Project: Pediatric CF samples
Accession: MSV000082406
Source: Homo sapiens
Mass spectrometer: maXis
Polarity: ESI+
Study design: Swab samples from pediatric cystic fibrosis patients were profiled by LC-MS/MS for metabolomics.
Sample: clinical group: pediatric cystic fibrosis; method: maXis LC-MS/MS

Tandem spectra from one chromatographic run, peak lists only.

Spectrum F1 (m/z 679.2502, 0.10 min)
strong (>30%): 365.1353 337.1041
medium (5-30%): 366.1359 338.1121
weak (<5%): 367.1397

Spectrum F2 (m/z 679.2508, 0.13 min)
strong (>30%): 365.1355 337.1033
medium (5-30%): 366.1394 338.1078
weak (<5%): 367.1434

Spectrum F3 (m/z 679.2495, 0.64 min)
strong (>30%): 365.1345 337.1039
medium (5-30%): 366.1403 338.1082 367.1415

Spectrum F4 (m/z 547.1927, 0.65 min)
strong (>30%): 337.1033
medium (5-30%): 233.0775 338.1060
weak (<5%): 339.1061

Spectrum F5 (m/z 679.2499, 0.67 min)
strong (>30%): 365.1344 337.1039
medium (5-30%): 366.1376 338.1038
weak (<5%): 367.1371

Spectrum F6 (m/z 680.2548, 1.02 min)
strong (>30%): 365.1342 337.1027
medium (5-30%): 366.1367 338.1066 367.1395
weak (<5%): 339.1097

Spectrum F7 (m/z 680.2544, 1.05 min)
strong (>30%): 365.1352 337.1023
medium (5-30%): 366.1389 338.1106
weak (<5%): 367.1394

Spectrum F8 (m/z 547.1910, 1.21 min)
strong (>30%): 337.1033
medium (5-30%): 233.0790 338.1028
weak (<5%): 261.1126 368.9520 500.4838 363.0140 417.9527 441.9697 149.0560 185.0818 337.2038 300.8545 448.8535

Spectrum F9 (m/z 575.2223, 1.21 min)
strong (>30%): 337.1040 365.1361 261.1077
medium (5-30%): 366.1386 338.1080 262.1154 149.0511 337.0624 390.0811 410.0427 419.1081 341.9326 377.0793 342.9602 346.9718 398.7655 439.9534 233.0756
weak (<5%): 437.7401 281.0359 452.9131 449.0171 422.0212 372.8316 367.4017

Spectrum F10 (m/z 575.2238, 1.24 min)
strong (>30%): 337.1023 365.1361 261.1076
medium (5-30%): 366.1369 262.1130 233.0757 338.1035 235.0762 496.7426 501.0428 386.9919 470.0746 365.1874 153.0524 339.1093 244.0966
weak (<5%): 149.0603

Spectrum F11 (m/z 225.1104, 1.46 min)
strong (>30%): 105.0343
medium (5-30%): 149.0613 215.0208 178.9990 202.0176 159.0484 199.0460 121.0637 216.0272 208.1056 174.9880 213.9580 77.0612 123.0774 91.0524 97.9938 115.9704 109.9651 100.0249 194.9144 132.9672 122.0975
weak (<5%): 184.0092 80.9452 165.9872 165.1069 194.9673 200.0389

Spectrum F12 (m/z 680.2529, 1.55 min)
strong (>30%): 365.1353 337.1022
medium (5-30%): 366.1384 338.1082
weak (<5%): 339.1112

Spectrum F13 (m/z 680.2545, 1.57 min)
strong (>30%): 365.1341 337.1042
medium (5-30%): 366.1373 338.1057
weak (<5%): 367.1487

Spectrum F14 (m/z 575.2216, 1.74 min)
strong (>30%): 365.1331 337.1019 261.1084
medium (5-30%): 338.1046 366.1366 262.1082 300.8282 473.0531 460.9693 458.0090 424.8170 234.0762 302.0774 323.2528 298.9621 297.0045 253.0414 337.1940 227.1612 206.0815 332.8747 457.0450 505.1607 465.8893 263.1093 337.0636 343.9233 365.3847

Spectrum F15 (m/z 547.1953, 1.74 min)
strong (>30%): 337.1047
medium (5-30%): 233.0772 338.1066 339.1058
weak (<5%): 205.0406 450.0360 183.0991 297.1167 474.9700 331.0128 288.8340 419.9875 160.9909 339.0178

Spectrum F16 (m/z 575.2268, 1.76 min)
strong (>30%): 365.1380 337.1028 338.1041
medium (5-30%): 261.1081 366.1357 464.8432 233.0784 262.1103 243.0998 449.0653 572.8904 395.9606 499.0706 508.9425 548.9192 491.0339 473.2037 369.0144 315.0509 372.9981 365.2308 414.0006 344.9606 339.1044 535.3627 434.8631 365.0243 215.0220

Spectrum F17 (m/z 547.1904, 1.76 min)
strong (>30%): 337.1033
medium (5-30%): 338.1069 233.0769 234.0798
weak (<5%): 235.0891 407.0580 337.1530 403.9093 265.0126 291.0433 149.0567 311.0897 339.1061 355.2303 356.9302 438.0294 432.1283 336.0988

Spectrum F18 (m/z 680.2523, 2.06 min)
strong (>30%): 365.1349 337.1034
medium (5-30%): 366.1358 338.1094
weak (<5%): 367.1396 339.0979

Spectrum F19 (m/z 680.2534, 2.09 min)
strong (>30%): 365.1351 337.1025
medium (5-30%): 366.1407 338.1084

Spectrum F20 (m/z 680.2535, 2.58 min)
strong (>30%): 365.1343 337.1033
medium (5-30%): 366.1374 338.1069
weak (<5%): 367.1372

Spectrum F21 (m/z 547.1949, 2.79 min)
strong (>30%): 337.1033
medium (5-30%): 338.1066 233.0763
weak (<5%): 509.6819 234.0860 363.0828 410.7924

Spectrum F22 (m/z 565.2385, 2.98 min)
strong (>30%): 251.1250
medium (5-30%): 337.1052 252.1280 365.1326 253.1385 338.1115 141.0515 443.0196 501.1539 169.0482 249.0457
weak (<5%): 143.0057 356.2336 185.0779 366.1412 245.0389 419.1214 329.1031 522.8674 562.3987 253.1023 431.0835 485.3583 293.1103 149.0549 247.0918 386.0478 257.0316

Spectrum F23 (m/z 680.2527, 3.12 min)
strong (>30%): 365.1344 337.1031
medium (5-30%): 366.1371 338.1078
weak (<5%): 367.1423

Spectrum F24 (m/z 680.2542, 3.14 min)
strong (>30%): 365.1339 337.1036
medium (5-30%): 366.1367 338.1046
weak (<5%): 367.1439

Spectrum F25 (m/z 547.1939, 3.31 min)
strong (>30%): 337.1030
medium (5-30%): 338.1061 233.0784
weak (<5%): 339.1078 405.1514

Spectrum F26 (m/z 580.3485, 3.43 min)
strong (>30%): 337.1038 267.1549
medium (5-30%): 167.0688 268.1607 338.1081 265.1393 417.1439 365.1357 233.0754
weak (<5%): 87.0456 388.1468 266.1364 267.1200 181.0518 263.1214 379.1055 387.1579 321.1299 337.7584 152.0321 297.1364 209.1197 261.1116 534.2759 173.0588 285.0673 289.0622 291.7831

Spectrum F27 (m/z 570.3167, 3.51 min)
strong (>30%): 570.3186 249.1120
medium (5-30%): 337.1084 250.1101 219.1008 267.1223
weak (<5%): 299.0210 183.0922 326.0163 317.1721 177.0914 160.0417 181.0448 86.0933 310.0626 168.0749 205.0910 392.1640 465.5637 160.0850 316.9936 337.0002 413.9388 493.8875 201.0919 305.1442 358.0911 365.1292

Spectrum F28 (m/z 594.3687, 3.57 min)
strong (>30%): 337.1031 267.1560 281.1356 217.1217 199.1086
medium (5-30%): 365.1340 235.1320 193.1258 211.1290 253.1427 309.1263 251.1550 441.2260 355.2010 207.1332 371.0681 365.1819 252.1299 392.0909 279.1249 169.1181 189.1436 133.0884 253.2103 382.0473 437.2325 278.1134 338.1061

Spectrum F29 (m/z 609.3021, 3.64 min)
strong (>30%): 267.1557
medium (5-30%): 268.1605 365.1366
weak (<5%): 337.1007 269.1604 293.1329 295.1488

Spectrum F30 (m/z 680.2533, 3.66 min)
strong (>30%): 365.1350 337.1021
medium (5-30%): 366.1387 338.1104
weak (<5%): 367.1417 339.1084 181.0528
